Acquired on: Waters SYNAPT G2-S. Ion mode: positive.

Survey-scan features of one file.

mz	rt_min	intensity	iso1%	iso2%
131.9297	0.85	1.8e4	5	39
357.2017	0.85	1.7e4	-	-
149.9400	0.85	1.1e4	-	-
128.9507	0.92	2.4e4	6	-
131.9741	0.95	1.6e4	7	5
146.9612	0.95	8.5e3	7	-
130.9664	1.02	7.5e3	-	-
148.9768	1.10	7.3e3	-	-
217.1041	3.76	5.3e3	10	-
261.1300	4.19	5.1e3	14	-
305.1557	4.58	5.5e3	10	-
349.1818	4.93	6.2e3	-	-
215.1251	5.22	1.3e4	10	-
393.2084	5.22	9.1e3	16	-
437.2345	5.50	8.3e3	22	-
481.2606	5.74	9.3e3	18	-
525.2855	5.96	1.1e4	20	-
128.9507	6.11	9.3e3	-	-
120.0236	6.11	5.2e3	5	48
569.3117	6.14	8.6e3	28	-
156.0419	6.14	6.9e3	-	-
182.1900	6.18	1.1e4	16	-
613.3388	6.28	7.5e3	34	-
229.1402	6.38	2.9e4	10	-
657.3638	6.38	7.8e3	-	-
273.1663	6.38	6.0e3	13	-
701.3898	6.46	6.3e3	-	-
539.3017	6.46	5.3e3	-	-
185.1145	6.60	5.3e3	-	-
430.1649	6.82	7.7e4	24	-
388.1321	6.82	5.9e4	-	-
429.1581	6.82	5.5e4	-	-
377.1890	6.82	1.5e4	24	-
406.1439	6.82	6.7e3	-	-
407.1498	6.85	4.3e4	24	-
400.2048	6.85	1.6e4	25	-
413.1636	6.85	5.9e3	-	-
389.1392	6.92	1.6e5	21	-
387.1442	6.95	9.6e3	-	-
389.1914	6.95	8.2e3	28	-
